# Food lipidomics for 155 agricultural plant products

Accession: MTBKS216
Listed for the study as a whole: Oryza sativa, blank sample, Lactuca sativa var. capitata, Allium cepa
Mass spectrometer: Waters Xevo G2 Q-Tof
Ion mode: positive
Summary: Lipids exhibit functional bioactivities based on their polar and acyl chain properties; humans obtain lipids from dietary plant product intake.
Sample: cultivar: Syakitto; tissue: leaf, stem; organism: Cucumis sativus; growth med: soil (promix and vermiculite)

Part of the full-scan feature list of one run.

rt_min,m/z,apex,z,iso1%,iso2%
5.04,125.108,3.6e2,-,-,-
5.07,616.509,9.3e2,-,-,-
5.07,967.584,8.4e2,-,-,-
5.07,170.132,8.2e2,-,-,-
5.11,598.440,1.2e3,-,-,-
5.11,802.630,9.9e2,-,-,-
5.11,680.580,8.9e2,-,-,-
5.11,783.566,8.0e2,-,-,-
5.11,713.505,7.5e2,-,-,-
5.11,710.496,6.8e2,-,-,-
5.11,171.150,6.0e2,-,-,-
5.11,957.553,5.4e2,-,-,-
5.11,967.596,4.8e2,-,-,-
5.11,716.528,4.0e2,-,-,-
5.13,712.491,1.2e3,-,-,-
5.13,888.543,8.5e2,-,-,-
5.13,796.564,4.4e2,-,-,-
5.13,581.473,3.5e2,-,-,-
5.15,679.619,1.1e3,-,-,-
5.15,781.573,9.0e2,-,-,-
5.15,593.472,7.8e2,-,-,-
5.15,664.593,7.5e2,-,-,-
5.15,595.479,5.6e2,-,-,-
5.15,573.488,5.5e2,-,-,-
5.15,549.403,4.3e2,-,-,-
5.18,572.452,7.3e2,-,-,-
5.18,811.591,3.9e2,-,-,-
5.18,711.489,3.8e2,-,-,-
5.21,865.533,1.3e3,-,-,-
5.24,954.592,5.5e2,-,-,-
5.24,1001.438,4.3e2,-,-,-
5.25,615.244,9.9e2,-,-,-
5.27,894.215,1.7e3,-,-,-
5.27,1339.809,1.6e3,-,-,-
5.27,896.355,1.5e3,-,-,-
5.29,894.291,1.1e3,-,-,-
5.29,940.525,4.5e2,-,-,-
5.32,982.521,7.7e2,-,-,-
5.36,586.539,1.8e3,-,-,-
5.36,680.612,8.8e2,-,-,-
5.36,910.533,6.7e2,-,-,-
5.36,888.565,5.7e2,-,-,-
5.36,847.665,5.3e2,-,-,-
5.40,551.500,1.7e3,-,-,-
5.40,856.609,8.8e2,-,-,-
5.40,711.481,7.4e2,-,-,-
5.40,429.369,6.8e2,-,-,-
5.40,595.490,4.4e2,-,-,-
5.43,830.693,1.5e3,-,-,-
5.43,443.366,1.1e3,-,-,-
5.43,879.675,7.2e2,-,-,-
5.43,690.511,6.8e2,-,-,-
5.43,713.491,6.2e2,-,-,-
5.43,862.636,5.4e2,-,-,-
5.43,460.368,4.1e2,-,-,-
5.43,156.140,3.4e2,-,-,-
5.46,810.668,1.5e3,-,-,-
5.46,781.553,1.2e3,-,-,-
5.46,844.627,1.1e3,-,-,-
5.46,782.576,8.6e2,-,-,-
5.46,177.167,5.5e2,-,-,-
5.46,680.622,4.3e2,-,-,-
5.50,759.578,1.5e3,-,-,-
5.50,697.650,1.1e3,-,-,-
5.50,856.672,1.1e3,-,-,-
5.50,669.420,1.1e3,-,-,-
5.50,874.585,8.0e2,-,-,-
5.50,868.630,6.2e2,-,-,-
5.50,877.640,4.7e2,-,-,-
5.53,688.493,1.6e3,-,-,-
5.53,891.538,1.3e3,-,-,-
5.53,867.560,8.5e2,-,-,-
5.53,908.543,7.0e2,-,-,-
5.53,392.286,4.0e2,-,-,-
5.57,710.467,1.0e3,-,-,-
5.57,716.520,8.1e2,-,-,-
5.57,149.026,5.7e2,-,-,-
5.57,691.504,5.5e2,-,-,-
5.61,527.503,1.7e3,-,-,-
5.61,866.687,1.2e3,-,-,-
5.61,715.498,4.2e2,-,-,-
5.61,954.596,4.2e2,-,-,-
5.64,188.956,6.9e2,-,-,-
5.64,891.514,5.8e2,-,-,-
5.67,544.532,1.1e3,-,-,-
5.67,992.624,7.5e2,-,-,-
5.67,831.667,4.4e2,-,-,-
5.71,822.675,1.3e3,-,-,-
5.71,207.162,5.0e2,-,-,-
5.71,787.711,4.8e2,-,-,-
5.71,128.110,3.8e2,-,-,-
5.74,786.603,1.7e3,-,-,-
5.74,759.567,1.3e3,-,-,-
5.74,916.563,1.2e3,-,-,-
5.74,868.647,1.0e3,-,-,-
5.74,884.645,7.9e2,-,-,-
5.77,782.556,1.2e3,1,58,-
5.77,573.486,7.3e2,-,-,-
5.77,149.024,7.3e2,-,-,-
5.77,726.653,6.5e2,-,-,-
5.77,151.124,4.8e2,-,-,-
5.77,884.693,3.9e2,-,-,-
5.79,792.555,5.7e2,-,-,-
5.79,410.770,4.2e2,-,-,-
5.79,871.454,4.0e2,-,-,-
5.79,996.788,3.8e2,-,-,-
5.82,391.282,1.6e3,-,-,-
5.82,170.128,1.0e3,-,-,-
5.82,125.107,5.3e2,-,-,-
5.82,1193.849,5.1e2,-,-,-
5.82,886.556,4.7e2,-,-,-
5.82,844.613,4.3e2,-,-,-
5.82,785.627,4.0e2,-,-,-
5.84,991.606,1.7e3,-,-,-
5.84,425.290,7.2e2,-,-,-
5.84,708.648,5.9e2,-,-,-
5.84,378.327,5.4e2,-,-,-
5.84,279.160,4.0e2,-,-,-
5.84,139.125,3.9e2,-,-,-
5.87,710.473,1.1e3,-,-,-
5.87,706.631,9.4e2,-,-,-
5.87,836.647,8.2e2,1,49,-
5.87,577.514,5.5e2,-,-,-
5.90,902.553,9.1e2,-,-,-
5.90,424.799,7.6e2,-,-,-
5.90,427.380,4.0e2,-,-,-
5.94,759.578,9.5e2,-,-,-
5.94,688.605,6.5e2,-,-,-
5.94,597.485,3.7e2,-,-,-
5.97,780.550,1.3e3,1,63,-
5.97,718.626,8.9e2,-,-,-
6.00,169.134,1.2e3,-,-,-
6.00,839.687,6.4e2,-,-,-
6.00,908.723,4.4e2,-,-,-
6.04,870.605,1.7e3,-,-,-
6.04,813.655,1.6e3,-,-,-
6.04,764.632,8.1e2,-,-,-
6.04,691.518,6.0e2,-,-,-
6.04,449.340,5.9e2,-,-,-
6.04,129.106,4.9e2,-,-,-
6.04,889.519,4.6e2,-,-,-
6.04,812.595,4.3e2,-,-,-
6.06,766.619,1.7e3,-,-,-
6.06,796.661,1.3e3,-,-,-
6.06,810.685,8.6e2,-,-,-
6.06,795.644,8.4e2,-,-,-
6.06,1072.794,7.8e2,1,62,-
6.06,715.521,6.5e2,-,-,-
6.09,424.791,1.2e3,2,65,-
6.09,363.269,1.2e3,-,-,-
6.09,826.597,1.1e3,-,-,-
6.09,872.333,9.3e2,-,-,-
6.09,787.620,5.7e2,-,-,-
6.12,873.811,7.4e2,-,-,-
6.12,909.529,4.9e2,-,-,-
6.12,191.179,4.4e2,-,-,-
6.15,1030.789,1.7e3,-,-,-
6.15,871.807,1.5e3,-,-,-
6.15,870.553,1.3e3,-,-,-
6.15,1442.917,1.3e3,-,-,-
6.15,895.548,8.6e2,-,-,-
6.15,1055.798,7.7e2,-,-,-
6.15,873.011,3.9e2,-,-,-
6.15,916.573,3.5e2,-,-,-
6.19,1028.786,1.1e3,-,-,-
6.19,691.494,4.4e2,-,-,-
6.22,690.501,1.6e3,-,-,-
6.22,1441.890,1.4e3,-,-,-
6.22,714.499,1.2e3,-,-,-
6.22,711.490,6.0e2,-,-,-
6.22,537.532,5.0e2,-,-,-
6.22,693.449,4.8e2,-,-,-
6.22,915.547,3.8e2,-,-,-
6.26,183.151,4.8e2,-,-,-
6.29,882.702,1.2e3,-,-,-
6.29,536.437,7.0e2,-,-,-
6.29,843.589,4.9e2,-,-,-
6.29,671.479,4.7e2,-,-,-
6.31,714.514,1.0e3,-,-,-
6.31,1443.915,7.4e2,-,-,-
6.31,1074.818,5.6e2,-,-,-
6.31,896.559,3.7e2,-,-,-
6.31,338.336,3.5e2,-,-,-
6.34,1032.802,1.1e3,-,-,-
6.34,391.294,7.9e2,-,-,-
6.34,695.471,6.5e2,-,-,-
6.34,177.162,5.2e2,-,-,-
6.34,864.653,4.3e2,-,-,-
6.34,429.371,3.9e2,-,-,-
6.34,575.507,3.9e2,-,-,-
6.36,551.555,7.9e2,-,-,-
6.36,1075.837,7.4e2,-,-,-
6.36,882.718,7.4e2,-,-,-
6.36,1464.004,4.5e2,-,-,-
6.38,716.512,7.1e2,-,-,-
6.38,392.288,4.5e2,-,-,-
6.38,553.349,3.6e2,-,-,-
6.40,1443.937,1.4e3,1,112,-
6.40,710.467,9.1e2,-,-,-
6.40,556.450,8.4e2,-,-,-
